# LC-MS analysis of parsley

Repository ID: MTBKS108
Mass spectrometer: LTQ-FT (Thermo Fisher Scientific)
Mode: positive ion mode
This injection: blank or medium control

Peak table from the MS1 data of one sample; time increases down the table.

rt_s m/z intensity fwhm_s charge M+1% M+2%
5036 325.2557 7.3e3 23 - - -
5036 425.3147 7.1e3 14 - - -
5038 1348.9177 8.1e3 37 - - -
5041 1353.9952 8.2e3 78 - - -
5043 653.5354 9.7e3 110 - - -
5045 324.2069 9.5e3 15 - - -
5047 789.8372 1.3e4 15 - - -
5047 1105.7533 9.8e3 11 - - -
5047 253.0859 9.8e3 96 - - -
5047 921.4701 7.5e3 11 - - -
5047 345.2818 6.6e3 17 - - -
5049 394.9305 1.1e4 44 - - -
5049 325.2557 6.0e3 30 - - -
5051 328.2746 1.2e4 98 - - -
5051 198.1852 5.6e3 47 - - -
5053 614.3069 2.0e4 10 - - -
5053 691.0898 1.8e4 17 - - -
5053 552.8769 1.7e4 13 - - -
5053 502.6158 1.1e4 8 - - -
5055 376.2876 7.4e3 9 - - -
5057 502.6495 1.3e4 11 - - -
5057 789.8697 1.2e4 11 - - -
5057 552.9244 8.5e3 13 - - -
5057 394.9406 8.1e3 13 - - -
5057 425.3186 6.3e3 26 - - -
5057 368.6101 6.1e3 17 - - -
5060 368.6055 8.2e3 17 - - -
5060 460.7593 7.5e3 15 - - -
5060 383.2585 5.5e3 30 - - -
5062 502.6436 1.5e4 11 - - -
5062 394.9355 1.1e4 21 - - -
5062 425.3130 7.8e3 15 - - -
5062 518.9626 5.9e3 159 - - -
5064 343.2662 1.2e4 53 1 21 -
5064 921.4885 8.6e3 36 - - -
5066 376.2877 6.7e3 10 - - -
5068 789.8390 1.2e4 10 - - -
5070 502.6302 1.2e4 13 - - -
5070 921.4716 7.8e3 10 - - -
5075 1382.1425 1.1e4 8 - - -
5075 342.2539 9.6e3 19 - - -
5075 460.7313 6.7e3 17 - - -
5075 325.2555 6.0e3 8 - - -
5077 789.8194 1.3e4 13 - - -
5077 343.2662 1.1e4 27 1 31 -
5077 324.2069 1.1e4 93 - - -
5077 368.5878 7.6e3 15 - - -
5077 614.2918 6.9e3 17 - - -
5077 394.9066 5.2e3 15 - - -
5079 502.6215 1.5e4 15 - - -
5079 394.9213 1.2e4 29 - - -
5079 921.4498 9.6e3 17 - - -
5079 425.2977 9.2e3 15 - - -
5079 368.5937 8.4e3 21 - - -
5079 460.7371 8.2e3 13 - - -
5081 345.2818 7.5e3 21 - - -
5081 368.5957 6.9e3 17 - - -
5083 376.2875 8.6e3 23 - - -
5083 512.2727 7.7e3 47 - - -
5085 357.2453 5.5e3 57 - - -
5087 691.1379 2.0e4 10 - - -
5087 552.9157 1.9e4 12 - - -
5087 502.6472 1.2e4 10 - - -
5087 921.5009 8.0e3 17 - - -
5089 552.9086 1.5e4 10 - - -
5089 614.3573 8.3e3 13 - - -
5089 394.9381 5.8e3 17 - - -
5091 691.1243 2.0e4 19 - - -
5091 394.9321 1.2e4 17 - - -
5091 342.2538 1.1e4 19 - - -
5091 368.6030 9.2e3 19 - - -
5094 502.6364 1.6e4 15 - - -
5094 1105.7656 1.0e4 33 - - -
5094 425.3098 9.3e3 15 - - -
5094 460.7511 8.4e3 52 - - -
5096 789.8415 1.3e4 23 - - -
5096 325.2556 6.7e3 21 - - -
5098 376.2874 5.3e3 19 - - -
5100 394.9138 1.1e4 8 - - -
5100 552.8517 5.9e3 12 - - -
5102 394.9078 9.7e3 8 - - -
5102 368.5841 8.2e3 17 - - -
5102 345.2817 6.4e3 8 - - -
5106 343.2660 9.0e3 21 - - -
5108 502.6121 1.3e4 21 - - -
5108 614.2834 9.0e3 12 - - -
5110 552.8816 2.0e4 12 - - -
5110 502.6208 1.4e4 12 - - -
5110 394.9189 1.0e4 10 - - -
5110 460.7366 9.2e3 10 - - -
5110 425.2958 8.3e3 10 - - -
5110 368.5905 7.0e3 10 - - -
5112 323.2399 9.8e3 61 - - -
5112 376.2877 6.2e3 15 - - -
5117 394.9242 1.4e4 21 - - -
5117 480.4918 8.1e3 186 - - -
5117 342.2538 8.0e3 25 - - -
5117 479.8511 5.5e3 137 - - -
5119 502.6279 1.6e4 33 - - -
5119 789.8276 1.4e4 35 - - -
5119 425.3022 9.9e3 38 - - -
5119 460.7427 8.3e3 44 - - -
5119 512.2726 7.0e3 145 - - -
5121 691.1143 2.0e4 19 - - -
5121 1382.1816 1.0e4 23 - - -
5121 253.0859 9.1e3 168 - - -
5123 552.9073 9.6e3 29 - - -
5123 502.6419 7.3e3 27 - - -
5125 328.2746 1.4e4 90 1 16 -
5125 921.4617 9.4e3 38 - - -
5125 1105.7537 9.4e3 17 - - -
5125 343.2661 8.1e3 9 - - -
5125 368.6046 6.3e3 13 - - -
5125 394.9335 5.9e3 21 - - -
5127 342.2536 7.3e3 21 - - -
5129 691.1260 1.1e4 19 - - -
5129 329.2870 5.5e3 31 - - -
5131 614.2973 1.1e4 8 - - -
5131 552.8692 9.6e3 8 - - -
5133 343.2660 8.3e3 19 - - -
5135 376.2876 6.8e3 31 - - -
5137 368.5972 9.2e3 12 - - -
5137 358.3677 7.3e3 19 - - -
5140 342.2538 8.2e3 15 - - -
5142 502.6152 1.3e4 15 - - -
5142 789.8129 1.3e4 19 - - -
5142 1382.1314 1.1e4 19 - - -
5142 394.9112 8.4e3 8 - - -
5142 425.2914 7.2e3 19 - - -
5142 325.2556 6.2e3 29 - - -
5142 552.8540 5.9e3 15 - - -
5144 394.9177 1.0e4 27 - - -
5144 1105.7395 9.7e3 33 - - -
5144 368.5893 8.1e3 23 - - -
5150 552.9086 1.8e4 6 - - -
5152 343.2662 1.1e4 25 - - -
5152 394.9255 1.1e4 29 - - -
5152 468.4409 8.5e3 19 - - -
5152 358.3677 8.2e3 27 1 31 -
5154 789.8418 1.0e4 10 - - -
5156 502.6396 1.4e4 8 - - -
5156 1105.7667 1.0e4 10 - - -
5156 324.2069 8.8e3 40 - - -
5156 921.4922 8.2e3 17 - - -
5156 425.3118 7.8e3 15 - - -
5156 376.2878 7.5e3 14 - - -
5156 368.6048 6.1e3 10 - - -
5160 789.8197 8.1e3 10 - - -
5160 342.2539 7.9e3 27 - - -
5162 552.8629 1.5e4 8 - - -
5162 368.5823 7.1e3 44 - - -
5162 359.2610 7.0e3 31 - - -
5162 425.2837 5.7e3 12 - - -
5162 460.7241 5.6e3 44 - - -
5165 614.2917 1.5e4 17 - - -
5165 614.2814 1.3e4 21 - - -
5165 789.7932 1.1e4 8 - - -
5167 552.8859 2.0e4 27 - - -
5167 345.2818 7.4e3 67 - - -
5169 666.6035 8.0e3 139 - - -
5169 884.5940 6.5e3 29 - - -
5171 691.0864 2.0e4 17 - - -
5171 552.8741 2.0e4 21 - - -
5171 789.8087 1.2e4 13 - - -
5171 691.0635 1.0e4 13 - - -
5171 394.9132 9.3e3 21 - - -
5171 502.6044 9.0e3 29 - - -
5175 325.2555 7.1e3 23 - - -
5177 502.6332 1.5e4 17 - - -
5177 394.9286 1.3e4 12 - - -
5177 358.3678 7.6e3 29 - - -
5177 643.5115 6.0e3 32 - - -
5179 921.4675 8.9e3 12 - - -
5179 198.1852 5.5e3 46 - - -
5181 328.2746 1.3e4 44 - - -
5181 343.2662 1.2e4 80 1 23 -
5181 840.5679 1.1e4 32 - - -
5181 323.2399 7.5e3 19 - - -
5181 640.5599 7.4e3 74 - - -
5186 614.2890 2.0e4 15 - - -
5186 552.8614 1.8e4 8 - - -
5186 691.0722 1.7e4 17 - - -
5186 502.6020 1.3e4 15 - - -
5186 454.4616 9.7e3 13 - - -
5186 394.9051 8.2e3 13 - - -
5186 425.2813 6.9e3 17 - - -
5188 502.6190 1.5e4 10 - - -
5188 345.2818 1.0e4 29 - - -
5188 482.1016 7.9e3 252 - - -
5190 1382.1125 1.2e4 17 - - -
5190 1105.7054 1.2e4 11 - - -
5190 921.4281 7.4e3 15 - - -
5192 502.6125 1.7e4 23 - - -
5192 789.8072 1.4e4 21 - - -
5192 394.9116 1.1e4 17 - - -
5192 425.2896 8.5e3 36 - - -
5192 368.5839 8.1e3 8 - - -
5192 654.5385 5.3e3 170 - - -
5196 1348.9185 9.2e3 44 - - -
5198 450.5058 7.2e3 445 - - -
